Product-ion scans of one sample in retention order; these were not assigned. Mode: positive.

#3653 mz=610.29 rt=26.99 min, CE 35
Mass: 195.11 236.32 365.30 368.34 395.38 397.27 398.30 399.42 436.18 437.25 448.27 449.32 577.29 578.40
relative abundance: 17.9 7.3 11.6 10.5 3.2 94.3 26.1 4.2 10.6 4.2 100.0 25.3 25.0 6.8

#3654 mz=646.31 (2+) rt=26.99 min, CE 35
Mass: 322.31 433.29 475.34 485.43 523.16 559.82 571.81 796.43 828.05 829.27 853.07 960.91 961.57 962.52
relative abundance: 13.1 27.9 18.0 19.6 38.5 13.5 13.0 22.8 29.7 100.0 10.1 31.5 39.6 17.1

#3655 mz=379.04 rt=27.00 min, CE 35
Mass: 310.04 311.14 312.00
relative abundance: 100.0 15.0 25.4

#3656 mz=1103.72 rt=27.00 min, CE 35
Mass: 485.38 486.36 607.45 647.42 648.46 665.38 666.44 667.38 892.47 1043.47 1044.55 1045.55 1083.72 1084.69
relative abundance: 13.0 10.4 9.0 19.5 9.8 100.0 43.6 8.5 10.7 34.2 14.6 7.5 24.4 12.2

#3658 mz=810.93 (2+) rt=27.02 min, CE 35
Mass: 666.15 680.09 681.08 722.42 723.12 736.62 737.57 788.15 793.27 1065.55 1066.55 1164.60 1165.68 1221.71
relative abundance: 15.2 60.2 14.1 9.6 7.8 100.0 19.1 15.6 9.1 10.4 6.5 18.1 12.1 9.3

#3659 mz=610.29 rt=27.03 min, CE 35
Mass: 195.16 236.18 365.31 366.34 368.32 397.27 398.28 399.24 436.19 448.31 449.28 450.34 577.31 578.33
relative abundance: 16.6 7.8 13.6 3.9 11.2 100.0 22.2 5.2 12.0 91.9 24.3 3.8 22.3 8.7

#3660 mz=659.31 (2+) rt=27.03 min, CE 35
Mass: 407.83 408.60 416.77 462.14 489.91 495.92 496.64 505.07 567.23 586.11 815.21 833.21 923.19 1009.17
relative abundance: 10.9 4.6 6.1 7.8 5.1 25.5 6.8 7.2 8.0 100.0 6.7 22.8 5.4 18.5

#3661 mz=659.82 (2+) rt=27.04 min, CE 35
Mass: 399.21 408.28 462.04 490.02 496.23 504.93 578.19 586.08 586.77 815.16 833.15 923.18 1009.24 1010.32
relative abundance: 12.2 31.2 9.5 12.3 49.4 16.6 10.3 100.0 29.1 10.2 25.3 13.5 37.5 12.1

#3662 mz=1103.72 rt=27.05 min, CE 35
Mass: 339.19 485.33 486.25 607.35 647.40 648.43 665.36 666.49 667.40 892.47 1043.47 1044.46 1083.57 1084.66
relative abundance: 8.2 13.3 11.9 10.6 18.9 11.9 100.0 34.1 14.5 10.1 36.1 22.0 20.5 13.0

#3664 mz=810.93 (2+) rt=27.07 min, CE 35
Mass: 666.16 679.90 680.57 723.20 736.60 737.58 787.85 788.57 793.76 1065.50 1164.58 1165.62 1221.64 1222.61
relative abundance: 17.4 34.5 37.2 11.4 100.0 22.1 12.4 10.6 6.8 9.1 20.3 15.3 8.0 7.4

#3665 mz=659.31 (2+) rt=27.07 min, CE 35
Mass: 408.26 417.03 462.08 487.03 496.01 505.04 549.46 586.18 815.22 833.20 834.22 922.93 1009.09 1010.19
relative abundance: 25.6 7.9 13.1 7.5 34.8 8.6 10.3 100.0 8.9 27.6 6.5 8.8 23.4 7.3

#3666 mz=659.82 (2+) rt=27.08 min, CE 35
Mass: 399.95 408.26 453.37 461.96 489.93 496.20 505.00 578.27 586.26 747.22 833.24 923.10 1009.13 1010.07
relative abundance: 5.7 17.5 5.8 5.9 7.2 41.7 13.1 8.5 100.0 6.7 22.6 8.6 16.3 6.6

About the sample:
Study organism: Glycine max
Acquired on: LTQ-FT (Thermo Fisher Scientific)
Run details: cultivar: Koitozairai; organism: Glycine max; tissue: green seed
Title: Comparison of seed metabolites among soybean varieties
